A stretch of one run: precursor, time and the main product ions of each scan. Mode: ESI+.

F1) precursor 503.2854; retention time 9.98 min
intense: 503.2857 | moderate: 457.2711 501.3442 | faint: 206.9020 216.1102 241.1006 247.0270 379.1881 411.2700 437.1966 447.0274 458.2919 500.3752 501.2976

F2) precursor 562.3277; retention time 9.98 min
intense: 559.3808 560.3893 562.3278 | moderate: 103.0444 264.2684 282.2762 310.3112 311.3131 515.3207 515.3572 516.3210 559.5265 559.8695 560.5161

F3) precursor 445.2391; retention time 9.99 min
intense: 445.2375 | moderate: 399.2253 399.2519 443.2952 443.3296 | faint: 194.9742 276.8726 341.1888 374.2692 388.2026 399.6661 442.3834 442.4420 443.1422

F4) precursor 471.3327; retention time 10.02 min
intense: 471.3300 | moderate: 469.7040 | faint: 468.5391 469.3106

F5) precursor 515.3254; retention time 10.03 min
intense: 83.0653 84.0451 98.9849 99.0795 309.1258 319.2350 469.3115 512.4022 513.3373 513.4623 | moderate: 232.2030 427.2706 435.3545 512.5079

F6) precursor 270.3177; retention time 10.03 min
intense: 270.3149 | faint: 92.0514 113.1311 134.0201 227.2489 254.2400

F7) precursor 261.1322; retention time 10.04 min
intense: 132.0496 135.1213 215.8880

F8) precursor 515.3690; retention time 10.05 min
intense: 116.9935 132.1018 141.8425 177.1313 183.0004 196.0632 243.1169 250.8322 287.1118 326.8965 358.8705 365.1299 457.3494 479.3180

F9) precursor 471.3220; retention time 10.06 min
intense: 133.0005 145.1101 172.9833 175.1469 259.1692 379.3007 390.9943 421.3953 426.7353 427.2585 453.2756 468.4187 469.1164 469.3860

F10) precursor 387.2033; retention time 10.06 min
intense: 385.2553 387.1995 | moderate: 341.1949 371.2278 | faint: 283.1340 284.1558 385.3010

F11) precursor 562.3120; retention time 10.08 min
intense: 559.3824 560.3859 | moderate: 90.9768 222.9857 281.2952 310.3083 327.3372 457.2824 515.3246 559.5145 559.8047 560.5203 | faint: 353.2335 558.9275

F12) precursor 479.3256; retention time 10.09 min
intense: 479.3234 | moderate: 98.9840 100.9911 137.1294 142.9550 435.3715 436.3655 | faint: 177.1098 259.1309 283.1778 312.1415 382.1212 476.2810 477.4312

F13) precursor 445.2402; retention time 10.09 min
intense: 445.2402 | moderate: 161.0872 341.1978 399.2337 401.2584 443.2726 443.3005 443.3518 | faint: 149.0200 394.4216 397.2535 399.1950 442.3004 443.4457

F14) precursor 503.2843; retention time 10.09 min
intense: 503.2811 | moderate: 457.2775 501.3193 501.3419 | faint: 188.9560 309.2080 311.3010 399.2455 429.2794 433.1959 500.3529 500.4551 501.2327 501.2648

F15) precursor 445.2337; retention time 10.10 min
intense: 445.2385 | moderate: 110.0393 342.1890 399.2323 427.2805 443.2968 443.3270 | faint: 165.0916 252.1882 289.1259 398.4380 400.2356 443.2333 443.4385

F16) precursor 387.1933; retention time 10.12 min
intense: 387.1988 | moderate: 341.1924 385.2508 385.2974

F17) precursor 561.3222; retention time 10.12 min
intense: 559.3812 561.3245 | moderate: 282.2811 516.3213 559.5215 | faint: 79.0110 124.9343 259.1264 310.3184 311.3088 515.3125 527.4468 539.0441 559.2891

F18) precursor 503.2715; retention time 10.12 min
intense: 255.2366 437.2098 457.2793 458.2865 501.3275 501.3774 | moderate: 399.2328 400.2396 463.1812 500.2930

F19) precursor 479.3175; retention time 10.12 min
intense: 98.9815 479.3223 | moderate: 116.9959 242.2891 312.1330 476.3106 | faint: 311.1450 460.9881 463.3778

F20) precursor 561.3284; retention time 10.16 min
intense: 559.3837 561.3294 | moderate: 559.5126 | faint: 157.1208 281.2940 310.3224 457.2709 458.2850 479.3216 515.3166 536.3628 539.0660 541.4041 559.7935

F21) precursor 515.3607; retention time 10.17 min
intense: 84.0436 205.0724 283.2587 289.1344 291.2144 334.1334 411.2749 470.3068 489.8156 512.5217 513.3088 | moderate: 469.3076 512.3790 513.6207

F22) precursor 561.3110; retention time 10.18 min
intense: 559.3819 | moderate: 177.1137 282.2805 559.5191 | faint: 89.1155 140.0450 149.1361 287.7800 310.3102 437.1790 457.0860 457.2664 533.3199 559.0193

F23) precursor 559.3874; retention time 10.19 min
intense: 559.3808 | moderate: 88.0506 124.0807 125.0830 169.0470 233.0825 264.1837 284.2625 311.2943 378.3238 457.2760 556.4060 556.5160 557.2306

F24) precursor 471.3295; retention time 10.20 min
intense: 471.3266 | faint: 99.1164 126.0734 170.0599 263.2201 362.7137 402.9870 408.2491 467.4255 468.2206 468.4326 468.8051 469.3404 469.4353

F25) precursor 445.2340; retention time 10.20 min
intense: 445.2370 | moderate: 341.1931 399.2399 400.2400 415.4423 443.2609 443.2953 443.3358 | faint: 107.9663 149.0052 159.1138 360.9501 377.1877 442.4447

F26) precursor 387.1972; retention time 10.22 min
intense: 387.2002 | moderate: 271.1602 341.1908 385.2604 385.3073 | faint: 185.0874 246.0657 331.3325 339.3607 353.9304

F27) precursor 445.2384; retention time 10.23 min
intense: 445.2435 | moderate: 443.3013 443.3318 | faint: 111.1143 147.0923 219.9651 345.2121 375.1499 389.1375 395.0993 400.2442 401.2523 443.1324 443.2627

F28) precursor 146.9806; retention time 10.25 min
intense: 123.9639 146.9782 | moderate: 133.9594 | faint: 121.9731 125.9670

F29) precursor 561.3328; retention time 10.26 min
intense: 559.3820 561.3245 | moderate: 559.5117 | faint: 107.0838 177.1651 222.9322 284.0308 285.1266 360.6832 371.2287 457.2979 479.3255 515.3176 542.4128

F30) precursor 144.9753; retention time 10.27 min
intense: 121.9663 | moderate: 123.9643 131.9588 | faint: 107.9312

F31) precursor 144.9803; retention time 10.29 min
intense: 121.9656 | moderate: 131.9606 144.9803 | faint: 103.9519

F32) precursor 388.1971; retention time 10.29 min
intense: 91.0529 162.9898 265.1657 277.0578 386.0994 386.2456

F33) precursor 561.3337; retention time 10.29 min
intense: 559.3818 | moderate: 515.3213 559.2741 559.3158 559.5197 | faint: 85.1013 102.0938 281.2906 282.2733 291.2249 415.2326 480.3261 545.4908 546.4818

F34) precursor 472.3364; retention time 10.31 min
intense: 472.3318 | moderate: 133.0829 171.1375 191.1762 208.8639 267.2631 419.2292 469.2164

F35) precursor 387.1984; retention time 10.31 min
intense: 387.1971 | moderate: 334.9153 341.1866 385.2543 | faint: 87.0432 257.1448 283.1487 317.1055 327.1607 341.8960 371.2308 385.2147 385.3573

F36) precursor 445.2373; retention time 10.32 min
intense: 445.2401 | moderate: 352.6728 399.2014 399.2313 443.2930 443.3328 | faint: 158.0243 179.0759 193.0860 296.3275 414.0750 442.4703

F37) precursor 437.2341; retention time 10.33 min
intense: 98.9842 | moderate: 437.2372 | faint: 116.9938 242.2831 435.1898 435.2169

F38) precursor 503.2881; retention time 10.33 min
intense: 503.2816 | moderate: 457.2785 | faint: 203.0608 292.8023 315.1623 353.2208 399.2339 411.2665 437.2040 455.7858 500.3562 501.2740 501.3322 501.3706

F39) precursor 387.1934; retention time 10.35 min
intense: 385.2570 385.2983 | moderate: 175.0941 228.1035 329.1526 340.3499 341.1867 373.3553

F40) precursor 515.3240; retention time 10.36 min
intense: 89.0626 219.0638 281.2911 290.2811 347.1811 427.2731 469.3110 471.8210 475.9688 479.3099 512.3656 513.3803

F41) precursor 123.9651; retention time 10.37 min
intense: 124.0866 | moderate: 123.0840 123.9634 124.0387 | faint: 123.0584

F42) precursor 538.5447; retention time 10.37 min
intense: 282.2776 | moderate: 145.0878 281.2942 283.2819 285.3040 382.8109 489.8059 538.5516 | faint: 100.0817 283.3085 284.2906 298.2750 343.8245 480.3361

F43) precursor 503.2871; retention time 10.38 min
intense: 503.2839 | moderate: 457.2793 501.3456 | faint: 201.0390 283.0940 313.1956 392.9403 399.2495 417.9629 436.9802 438.2088 457.7346 500.3228 501.7699

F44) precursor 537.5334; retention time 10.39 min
intense: 282.2769 537.5411 | moderate: 259.7208 281.2975 283.2790 299.3037 300.3083 306.7861 420.7822 | faint: 239.2431 467.2090 499.2384 530.3351 534.3328

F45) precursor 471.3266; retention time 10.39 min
intense: 471.3304 | faint: 269.1700 307.0164 328.8468 369.2494 426.3268 427.2677 468.4257 469.3619 469.4406

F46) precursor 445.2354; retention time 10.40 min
intense: 445.2399 | moderate: 399.2273 400.2436 443.3038 | faint: 209.1182 274.9811 337.0187 400.1805 426.9770 442.4291

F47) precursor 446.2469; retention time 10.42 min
intense: 380.9887 399.2394 400.2439 444.3048 446.2469 | moderate: 109.9687 146.9623 417.2482 418.2305 431.2549 439.2520 443.3047

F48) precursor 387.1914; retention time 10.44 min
intense: 385.2558 387.1954 | moderate: 341.1954 | faint: 216.9400 230.9825 247.8300 330.3252 339.2546 342.1964 366.9742 384.9581 385.2168 385.6639

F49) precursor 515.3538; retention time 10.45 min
intense: 515.3535 | faint: 89.0469 98.9850 136.1177 256.2631 266.8871 411.2662 435.3573 455.2658 469.3854 479.3084 507.8695 512.3784 513.3753

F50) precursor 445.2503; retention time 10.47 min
intense: 443.2997 | moderate: 180.1019 277.0805 311.3009 319.0409 357.1762 378.9625 399.2115 399.2380 401.2355 406.9893 424.7849 425.3091 442.8181

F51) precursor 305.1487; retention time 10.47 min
intense: 190.0119 212.2344 231.1733

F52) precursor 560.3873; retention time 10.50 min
intense: 110.0363 226.9577 487.7867 560.3864 | moderate: 80.9473 132.1018 293.0820 337.1655 463.3575 501.2484 502.9693 513.9120 515.3286 519.2703

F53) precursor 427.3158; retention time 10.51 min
intense: 90.0607 171.1411 259.8873 311.2986 322.0919 399.4351

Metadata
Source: Homo sapiens
Mass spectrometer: maXis
Study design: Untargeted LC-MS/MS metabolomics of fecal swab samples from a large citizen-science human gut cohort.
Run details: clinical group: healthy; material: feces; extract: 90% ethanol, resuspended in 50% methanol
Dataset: AmericanGut3K dataset
